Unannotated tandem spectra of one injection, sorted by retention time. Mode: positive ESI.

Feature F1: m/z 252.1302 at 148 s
strong (>30%): 252.130 237.160 234.952 219.151 191.156
medium (5-30%): 235.952 234.151 216.939 215.025 213.036 209.163 198.933 191.126 191.023 174.988 167.068 153.059 146.064 135.087 134.097 125.057 109.080 108.068 107.048 105.034 100.076 98.976 91.058

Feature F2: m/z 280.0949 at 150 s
strong (>30%): 204.045 156.013 124.088 108.045 92.050
medium (5-30%): 213.115 205.047 186.035 185.082 153.056 125.090 122.072 110.061 95.061
weak (<5%): 214.117 206.043 170.057 169.051 157.016 154.064 128.987 125.071 123.079 110.976 109.048 98.976 93.055 80.050

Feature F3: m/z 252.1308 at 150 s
strong (>30%): 252.129 234.954
medium (5-30%): 241.040 237.161 235.953 234.153 219.151 219.023 216.945 215.067 213.040 210.053 207.149 201.041 198.931 195.054 195.032 191.157 181.056 174.986 171.032 169.020 154.062 148.076 146.061 120.079 100.077 84.961

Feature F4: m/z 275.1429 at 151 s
strong (>30%): 234.954 204.045 156.012 124.087 108.046 92.050
medium (5-30%): 252.964 235.957 216.943 213.117 198.933 186.034 125.070 122.072 107.060 95.060 70.066
weak (<5%): 266.037 238.036 236.957 211.113 210.152 195.148 132.082 123.079 110.061 93.058 80.051

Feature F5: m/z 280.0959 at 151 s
strong (>30%): 204.046 156.013 124.088 108.045 92.050
medium (5-30%): 213.115 186.035 125.091 122.072 110.061
weak (<5%): 280.096 214.118 206.042 205.047 185.082 170.060 158.009 157.015 153.056 125.071 123.080 120.057 109.049 107.061 98.976 95.061 93.055

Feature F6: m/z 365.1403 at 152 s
strong (>30%): 365.140 363.166 347.170
medium (5-30%): 353.063 348.172 335.052 305.157 185.082 153.056
weak (<5%): 349.193 321.124 307.042 306.163 303.117 289.100 277.098 268.060 257.081 219.056 203.025 201.046 199.067 181.047 165.095 165.048 163.078 158.999 149.062

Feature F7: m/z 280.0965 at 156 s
strong (>30%): 204.046 156.013 124.088 108.045 92.050
medium (5-30%): 213.115 205.048 186.035 125.090 122.072 110.061
weak (<5%): 280.096 214.117 206.043 157.016 125.073 123.080 120.057 109.048 107.061 95.061 93.055 65.039

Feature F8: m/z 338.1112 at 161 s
strong (>30%): 338.113 336.232 336.182 321.138 294.923 276.912 261.069 234.129 217.077 167.070
medium (5-30%): 323.201 321.183 258.959 243.061 239.062 237.047 236.124 234.070 223.118 209.082 203.061 199.063 177.065 149.110 139.079 114.091 108.053 107.052

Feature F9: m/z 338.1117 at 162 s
strong (>30%): 338.112 336.196 294.924 258.967 237.039 233.037 151.041
medium (5-30%): 336.240 336.172 320.185 312.934 279.122 277.152 277.112 267.056 257.073 255.092 233.073 219.109 209.166 197.015 193.135 153.099 123.092 108.070 105.073 95.086 95.062

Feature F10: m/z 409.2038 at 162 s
strong (>30%): 409.203 407.192 391.197
medium (5-30%): 392.200 343.147
weak (<5%): 393.200 347.170 325.137 277.109 268.088 237.113 230.138 229.121 203.054 152.083 124.040

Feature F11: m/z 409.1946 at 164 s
strong (>30%): 409.199 407.193 391.198
medium (5-30%): 392.203 268.083 124.040 106.031
weak (<5%): 406.208 393.201 389.212 370.876 347.172 276.147 255.059 245.074 233.077 230.145 229.123 225.119 208.101 203.059 199.062 184.071 164.112 151.039 149.100 141.055 109.028

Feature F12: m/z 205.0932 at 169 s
strong (>30%): 181.040 163.030 161.067 145.019 139.054 119.003 100.992
medium (5-30%): 205.093 197.015 189.046 187.027 183.080 179.028 177.050 174.987 163.005 161.015 151.031 148.059 143.004 137.014 133.017 132.997 126.046 122.042 116.997 98.986 84.960

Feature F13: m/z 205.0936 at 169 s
strong (>30%): 189.045 181.041 163.029 161.066 145.020 126.045 119.003 100.992 84.960
medium (5-30%): 205.093 195.035 187.030 187.011 183.078 181.013 174.988 169.019 151.011 148.059 139.053 137.013 130.031 121.066 116.997 113.038 105.037 102.971 98.986

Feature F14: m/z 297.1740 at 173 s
strong (>30%): 297.174
medium (5-30%): 295.159 279.174 241.044 237.038 223.029 209.045 205.022 193.047 181.052
weak (<5%): 295.201 295.118 295.074 281.190 281.138 280.178 259.054 251.177 215.027 208.059 179.119 175.036 153.060 149.061 146.997 145.103 137.064 121.065

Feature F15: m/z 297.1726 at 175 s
strong (>30%): 297.173
medium (5-30%): 295.206 295.156 279.174 241.043 237.035 209.043 193.049 181.053
weak (<5%): 295.119 295.075 261.160 258.965 249.069 231.059 227.063 223.032 215.026 213.047 208.057 205.022 202.109 197.055 187.032 149.065 137.061 121.069 105.072

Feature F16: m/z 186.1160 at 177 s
strong (>30%): 126.093
medium (5-30%): 186.116 184.099 174.990 161.015 156.981 153.017 138.091 127.098 125.065 124.994 118.068 98.986 98.099 97.066 84.961 83.087 81.070
weak (<5%): 139.042 115.055

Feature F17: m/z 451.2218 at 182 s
strong (>30%): 451.223 449.243 391.200 267.162
medium (5-30%): 394.218 393.216 392.204 268.163 265.144 239.098 235.090 233.085 233.049 217.077 207.102 181.053
weak (<5%): 435.220 291.111 289.080 285.069 273.106 251.128 244.173 231.062 223.101 199.067 149.064 137.062

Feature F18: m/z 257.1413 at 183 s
strong (>30%): 235.090 217.079 201.131 199.116 199.068 157.068 133.068
medium (5-30%): 257.143 237.201 234.958 233.073 215.065 215.027 202.137 201.046 200.121 185.104 181.057 165.142 159.083 158.070 145.069 131.087 107.088 107.050 105.037 95.089 95.052

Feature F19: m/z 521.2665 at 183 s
strong (>30%): 521.266
medium (5-30%): 359.181 235.090
weak (<5%): 360.185 281.142 279.126 277.111 267.162 236.093 218.084 217.079 199.069

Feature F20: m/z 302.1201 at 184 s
strong (>30%): 235.090 217.080 149.074
medium (5-30%): 302.121 256.195 233.073 219.112 215.065 199.067 186.080 181.054 167.073 165.070 160.080 153.082 152.075 150.076 148.067 145.052 138.058 137.049 119.063
weak (<5%): 238.185 169.100 151.074 147.056 123.119 121.071

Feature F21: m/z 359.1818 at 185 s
strong (>30%): 235.091 217.079
medium (5-30%): 236.094 233.075 218.083 215.064 199.069 181.058 137.063
weak (<5%): 359.179 253.126 253.101 237.092 234.081 214.110 203.064 200.072 197.054 189.095 163.079 161.063 151.078

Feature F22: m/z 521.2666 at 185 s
strong (>30%): 521.267 235.090
medium (5-30%): 359.182 267.163 249.122 217.080 133.089
weak (<5%): 519.241 459.289 360.186 337.111 283.156 281.142 279.128 277.111 274.186 268.166 267.127 265.146 253.102 236.093 233.074 218.082 215.064 199.068 181.055 177.116 89.061

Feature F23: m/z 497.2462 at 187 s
strong (>30%): 495.252
medium (5-30%): 497.249 437.245
weak (<5%): 438.248

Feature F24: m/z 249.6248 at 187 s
strong (>30%): 233.170 233.074 227.110 215.028 207.059 189.052 181.042 163.031 161.068 159.085 145.020 141.074 139.056
medium (5-30%): 225.069 205.096 204.081 203.071 197.018 187.081 183.081 174.078 170.075 161.015 157.068 142.079 129.072 126.049 100.991

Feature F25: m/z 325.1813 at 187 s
strong (>30%): 164.075 136.079
medium (5-30%): 323.154 182.086 165.078 126.094
weak (<5%): 323.195 307.210 305.144 267.164 265.160 215.027 197.017 181.054 137.082 124.079

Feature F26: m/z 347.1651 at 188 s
strong (>30%): 347.166 204.068
medium (5-30%): 345.196 345.153 256.051 229.088 228.058 227.062 215.062 215.029 205.072 203.065 202.112 201.048 181.056 159.069 153.056 148.079 148.058 145.056 143.096 137.063 125.063 123.082 105.036 84.083
weak (<5%): 197.014 167.072

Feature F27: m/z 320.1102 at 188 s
strong (>30%): 181.055 164.074 159.096 136.080 132.083 124.079
medium (5-30%): 305.143 304.198 301.164 279.075 256.053 233.074 219.023 217.080 215.064 215.027 197.016 188.078 182.086 170.065 160.101 154.127 144.083 137.062 130.068 108.086 105.036 98.979

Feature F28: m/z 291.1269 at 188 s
strong (>30%): 291.129 215.028 197.017 179.006
medium (5-30%): 289.166 269.123 256.056 251.085 238.042 233.075 225.095 220.028 211.078 207.059 202.111 189.053 181.049 166.061 161.068 160.995 145.054 139.055 123.120 123.048 105.037 102.093 99.046 84.961

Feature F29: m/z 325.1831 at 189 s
strong (>30%): 164.075 136.079
medium (5-30%): 323.155 182.085 165.078 126.094 124.079
weak (<5%): 323.202 305.143 215.028 137.082 83.088

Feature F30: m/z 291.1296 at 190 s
strong (>30%): 291.130 215.028 197.018
medium (5-30%): 289.167 277.102 269.120 251.088 247.110 233.073 233.038 225.093 207.060 203.079 202.109 181.044 179.006 166.060 163.032 161.069 160.995 160.061 145.052 145.021 139.054 135.084 126.047 125.064 100.994

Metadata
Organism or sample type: Homo sapiens
Acquired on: impact
Material: feces
Extract: methanol-water (1:1)
Clinical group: healthy
Method: C18 reverse phase, positive ESI, Bruker Maxis Impact
Dataset: SEED Grants - - Fecal
